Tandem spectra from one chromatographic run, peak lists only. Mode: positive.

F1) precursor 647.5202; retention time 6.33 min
strong (>30%): 279.236 337.182
medium (5-30%): 95.091 109.107 123.122 147.122 151.153 243.216 261.224 280.239 297.245 298.246 333.208 335.222 336.225 338.186 645.426
weak (<5%): 121.106

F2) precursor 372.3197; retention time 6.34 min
strong (>30%): 85.034
medium (5-30%): 107.089 109.107 121.106 144.106 145.106 149.101 189.130 211.207 313.242 357.277
weak (<5%): 86.038 133.106 147.123 149.136 213.170 215.182 229.221

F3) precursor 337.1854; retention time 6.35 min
strong (>30%): 337.181
medium (5-30%): 123.049 335.225
weak (<5%): 81.075 95.090 109.107 161.139

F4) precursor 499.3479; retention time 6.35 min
strong (>30%): 497.322
medium (5-30%): 184.079 333.244 461.296 461.791 496.317 497.803
weak (<5%): 104.111 124.045 126.027 187.039 337.260 462.279 479.317

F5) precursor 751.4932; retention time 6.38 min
strong (>30%): 679.461 680.466
medium (5-30%): 131.075 711.959

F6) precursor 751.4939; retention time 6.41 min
strong (>30%): 679.461 680.461
medium (5-30%): 131.074 411.220 711.962

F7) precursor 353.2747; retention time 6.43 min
strong (>30%): 179.038
medium (5-30%): 180.041
weak (<5%): 151.042 197.047

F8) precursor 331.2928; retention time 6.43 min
strong (>30%): 81.076 83.092 93.076 95.091 97.107 107.091 109.106 121.106 123.121 133.106 135.121 147.122 149.137 161.137 163.153 245.229 263.241
medium (5-30%): 119.090

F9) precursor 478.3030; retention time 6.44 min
strong (>30%): 104.112 125.005 184.077 337.276
medium (5-30%): 81.076 86.103 95.092 109.106 123.120 149.100 149.137 181.030 185.079 240.103 263.239 306.284 307.285 338.280

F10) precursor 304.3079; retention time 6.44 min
strong (>30%): 91.060 212.241 304.303
medium (5-30%): 92.063 213.244

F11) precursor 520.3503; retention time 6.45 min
strong (>30%): 184.078
medium (5-30%): 104.112 125.005 185.081
weak (<5%): 86.102 258.113 337.277 502.331

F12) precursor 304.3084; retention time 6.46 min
strong (>30%): 91.060 212.241
medium (5-30%): 92.063 213.244

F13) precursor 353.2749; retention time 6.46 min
strong (>30%): 179.038
medium (5-30%): 121.034 151.042 180.041
weak (<5%): 107.090 109.107 123.047 145.107 159.119 165.098 197.048 235.099 351.246

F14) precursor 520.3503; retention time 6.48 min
strong (>30%): 184.078
medium (5-30%): 86.102 104.112 125.005 185.081
weak (<5%): 337.277 502.331

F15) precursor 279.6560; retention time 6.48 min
strong (>30%): 104.112 184.077
medium (5-30%): 86.103 95.091 112.996 125.006 131.006 136.936 139.036 149.027 154.946 162.952 172.957 180.961 190.966 198.972 216.983 228.981

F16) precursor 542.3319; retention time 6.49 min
strong (>30%): 104.113 184.077 483.250
medium (5-30%): 86.102 123.049 146.986 337.278 484.254
weak (<5%): 105.117 147.048 333.246 337.206 347.299 367.344 473.194 485.261

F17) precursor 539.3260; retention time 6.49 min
strong (>30%): 104.112 483.250
medium (5-30%): 123.048 146.986 147.049 184.077 333.245 337.277 347.298 484.252 537.307
weak (<5%): 97.107 147.121 159.121 337.245 338.275 365.306 502.328

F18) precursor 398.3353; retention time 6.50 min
strong (>30%): 85.034
medium (5-30%): 86.037 95.092 102.097 107.091 109.106 133.106 135.121 144.106 145.106 147.121 157.107 159.122 161.136 219.214 237.228 339.255 396.346

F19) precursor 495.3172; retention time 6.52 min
strong (>30%): 184.077 188.148 222.132 335.215
medium (5-30%): 120.086 130.070 131.077 147.122 189.148 223.134 258.117 336.217 411.257
weak (<5%): 165.114 313.278 327.198 493.250 493.324

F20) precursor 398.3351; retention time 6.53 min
strong (>30%): 85.034
medium (5-30%): 83.091 86.038 102.099 107.091 121.106 123.122 135.121 144.107 147.121 149.102 149.138 219.213 311.193 329.206 339.257 379.319 396.355

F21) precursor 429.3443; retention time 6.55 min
strong (>30%): 145.107 147.120 151.079 155.089 183.121 210.145 353.250 393.285 411.294 411.326 412.296 427.249
medium (5-30%): 159.122 169.106 173.099 185.135 209.135 211.150

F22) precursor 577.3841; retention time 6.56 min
strong (>30%): 141.023 257.194 383.334 401.344
medium (5-30%): 97.070 109.070 149.101 159.033 203.147 253.199 258.197 271.209 299.241 365.323 384.337 402.348
weak (<5%): 147.122 159.121

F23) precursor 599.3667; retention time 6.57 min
strong (>30%): 199.026 217.036 423.327 441.337
medium (5-30%): 163.004 383.334 384.340 405.315 406.320 424.329 442.338 462.269 465.335 596.835 597.338
weak (<5%): 257.193 425.333 466.350

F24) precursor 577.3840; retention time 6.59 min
strong (>30%): 141.023 257.194 383.334 384.338 401.344
medium (5-30%): 97.071 109.070 149.100 159.034 203.148 217.162 231.180 253.199 258.199 271.209 299.240 365.323 402.347

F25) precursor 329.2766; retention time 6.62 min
strong (>30%): 81.076 93.075 95.091 107.091 109.106 121.106 123.121 133.106 135.122 161.137 261.226 279.236
medium (5-30%): 105.075 119.090 145.106 147.121 149.137 155.112

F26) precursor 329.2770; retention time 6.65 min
strong (>30%): 81.076 93.075 95.091 107.090 109.107 121.106 133.106 135.121 261.225 279.235
medium (5-30%): 105.074 119.091 123.122 131.091 145.106 147.121 155.111 161.138

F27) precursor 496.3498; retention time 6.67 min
strong (>30%): 184.078
medium (5-30%): 86.102 104.112 125.005 185.081
weak (<5%): 313.277 478.331

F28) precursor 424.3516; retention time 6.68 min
strong (>30%): 85.034
medium (5-30%): 95.089 144.107 151.080 161.138
weak (<5%): 81.077 97.107 105.075 109.106 123.122 133.106 135.121 145.109 147.122 149.099 165.097 191.112 245.228

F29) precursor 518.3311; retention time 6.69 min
strong (>30%): 104.112 459.251
medium (5-30%): 146.987 184.078 313.277 460.254 478.329 515.369
weak (<5%): 86.102 266.106 314.280

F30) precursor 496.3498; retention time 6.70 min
strong (>30%): 184.078
medium (5-30%): 86.102 104.112 125.005 185.081
weak (<5%): 313.277 478.331

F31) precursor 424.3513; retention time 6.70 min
strong (>30%): 85.034
medium (5-30%): 81.076 95.091 109.106 144.107 149.100 151.080 161.137 335.191 353.205
weak (<5%): 83.091 86.038 121.107 133.106 135.121 147.122 191.111 263.242

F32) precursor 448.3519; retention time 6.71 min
strong (>30%): 85.034 165.096 445.316 446.317
medium (5-30%): 81.076 86.039 93.074 95.091 109.106 121.107 133.105 135.122 144.107 149.101 150.104 166.099 189.133 445.254

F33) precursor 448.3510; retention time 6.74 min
strong (>30%): 165.095 445.315 446.318
medium (5-30%): 81.075 85.034 95.090 109.106 121.104 123.121 133.104 137.136 144.105 145.109 147.123 149.102 166.099 189.135 189.169

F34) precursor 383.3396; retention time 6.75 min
strong (>30%): 81.076 95.091 105.075 107.090 109.106 121.106 131.091 133.106 135.121 145.106 147.121 149.137 157.106 159.122 161.138 173.137 199.152 365.323

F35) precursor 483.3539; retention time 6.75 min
strong (>30%): 308.299 339.292 340.295 481.329
medium (5-30%): 95.092 121.107 135.122 165.094 184.073 187.149 216.064 309.296 313.274 333.240 334.247 463.280 465.337 480.328

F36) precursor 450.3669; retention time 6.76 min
strong (>30%): 81.076 85.035 93.077 95.089 109.107 121.105 123.050 123.120 137.136 144.106 149.099 149.136 448.345
medium (5-30%): 69.076 133.104 149.061 165.096 255.163

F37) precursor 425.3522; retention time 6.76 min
strong (>30%): 149.100 189.132
medium (5-30%): 81.076 85.034 95.091 109.107 144.106 145.107 149.139 150.105 151.081 159.119 175.117 191.112 203.147 309.261 310.262 355.268

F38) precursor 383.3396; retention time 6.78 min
strong (>30%): 93.076 105.075 107.091 109.106 121.106 131.090 133.106 145.106 147.122 157.106 159.121 161.137 365.324
medium (5-30%): 81.076 135.121 173.136 185.136 199.152

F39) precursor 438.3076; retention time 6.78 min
strong (>30%): 266.288
medium (5-30%): 155.016 267.291 284.298 285.301
weak (<5%): 84.086 165.094 364.264 420.290

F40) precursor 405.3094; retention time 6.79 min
strong (>30%): 145.106 199.153 309.260 355.265
medium (5-30%): 135.123 147.122 149.137 159.121 161.136 201.166 213.168 215.182 227.182 245.158 310.263 337.256 356.274 369.282

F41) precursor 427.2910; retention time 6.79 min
strong (>30%): 149.101 189.131
medium (5-30%): 85.034 121.107 123.121 135.122 147.121 150.103 151.080 165.097 175.114 190.135 203.147 337.206 355.217 424.345 425.290 425.347

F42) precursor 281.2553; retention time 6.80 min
strong (>30%): 81.076 83.092 93.075 95.091 97.106 107.091 109.107 119.090 121.106 133.106 135.122 147.122
medium (5-30%): 69.077 79.060 91.060 105.075 149.136 161.137

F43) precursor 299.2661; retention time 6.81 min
strong (>30%): 81.076 83.091 93.075 95.091 97.107 107.091 109.106 119.090 121.106 133.106 135.121 147.122 149.137 161.137
medium (5-30%): 69.076 105.075 123.122 163.153

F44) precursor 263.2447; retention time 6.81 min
strong (>30%): 81.077 93.075 95.091 107.091 109.107 121.107 133.106 147.121
medium (5-30%): 79.059 91.060 105.074 119.090 123.121 135.121 149.135 161.137 163.154 245.229

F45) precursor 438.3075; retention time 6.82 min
strong (>30%): 266.289
medium (5-30%): 140.073 155.014 267.292 284.299 364.268 420.287
weak (<5%): 84.086 285.300

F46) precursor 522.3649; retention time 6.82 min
strong (>30%): 184.078
medium (5-30%): 104.112 125.004 185.081 522.358
weak (<5%): 86.102 339.293 504.348

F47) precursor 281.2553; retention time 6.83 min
strong (>30%): 81.076 83.091 93.075 95.091 97.106 105.075 107.091 109.107 119.091 121.106 133.106 135.122 147.121
medium (5-30%): 79.061 91.059 123.122 149.137 161.137

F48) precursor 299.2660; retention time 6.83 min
strong (>30%): 81.076 83.091 93.075 95.091 107.091 109.106 121.106 133.106 135.121 147.121
medium (5-30%): 69.076 97.107 105.076 119.091 123.122 149.137 161.137 163.153

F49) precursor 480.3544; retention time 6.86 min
strong (>30%): 104.112 125.005 184.078 480.347
medium (5-30%): 86.102 166.066 181.030 185.081 240.103

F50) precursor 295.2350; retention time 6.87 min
strong (>30%): 79.061 81.076 91.060 93.075 95.092 109.105 135.120 149.028 151.116 179.148
medium (5-30%): 107.090 119.090 121.107 133.106 153.132 161.138 163.117 277.219

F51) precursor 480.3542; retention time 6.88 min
strong (>30%): 104.112 125.005 184.077 480.348
medium (5-30%): 86.102 165.095 181.030 185.081 240.104
weak (<5%): 98.989 105.116 166.067

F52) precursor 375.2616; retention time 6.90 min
strong (>30%): 151.080
medium (5-30%): 95.089 123.049 149.064 152.085 163.080 163.117 177.095 189.098 191.112 205.125 337.207 359.260
weak (<5%): 107.089 121.107 123.085 137.065 355.211

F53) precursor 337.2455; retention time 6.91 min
strong (>30%): 123.049
medium (5-30%): 124.053 137.064 277.220 305.213
weak (<5%): 149.065 163.081

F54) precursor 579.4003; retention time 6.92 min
strong (>30%): 141.023 367.339 368.343 385.349
medium (5-30%): 135.122 147.121 149.137 159.033 161.138 179.184 187.153 201.168 203.183 241.199 255.214 257.228 259.209 386.353

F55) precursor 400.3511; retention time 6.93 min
strong (>30%): 85.034
medium (5-30%): 95.090 121.108 144.106 147.122 199.076 264.274 337.206 341.273
weak (<5%): 86.037 105.075 145.106 157.107 161.138 169.033 173.137 211.156 342.274

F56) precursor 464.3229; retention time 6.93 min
strong (>30%): 292.303
medium (5-30%): 149.100 155.013 293.307 310.313 311.316 390.277
weak (<5%): 165.094 189.133 191.109 446.305

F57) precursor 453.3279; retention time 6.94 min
strong (>30%): 115.041
medium (5-30%): 81.076 85.034 95.090 107.089 109.071 115.020 121.105 137.066 159.120 165.095 361.275 450.363 451.359
weak (<5%): 137.136 143.090 149.136 177.092

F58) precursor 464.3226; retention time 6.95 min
strong (>30%): 292.302 310.313
medium (5-30%): 95.091 149.099 155.016 293.307 311.319 315.232 390.281
weak (<5%): 81.077 109.104 137.137 151.083 165.096 189.131 446.305

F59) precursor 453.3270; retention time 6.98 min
strong (>30%): 107.090 115.043 151.079 317.250
medium (5-30%): 85.034 93.076 95.090 105.074 109.069 109.106 119.090 137.063 165.095 167.115 194.127 199.154 203.113 357.289

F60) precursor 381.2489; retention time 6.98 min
strong (>30%): 113.005 169.031
medium (5-30%): 107.090 123.050 133.107 145.106 149.138 170.032 171.118 261.101 337.209 338.215 355.221 371.210

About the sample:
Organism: Mus musculus
Acquired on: impact
Study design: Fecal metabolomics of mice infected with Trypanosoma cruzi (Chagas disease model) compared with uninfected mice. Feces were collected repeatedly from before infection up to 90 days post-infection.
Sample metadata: infection phase: post; time: day 17 post-infection; method: LC-MS C18 positive ESI, maXis Impact; latitude and longitude as deposited: 32.84 N, 117.26 W; extract: 50% methanol; material: feces; treatment: Trypanosoma cruzi infection (CL+Luc); health: Chagas disease (infected)
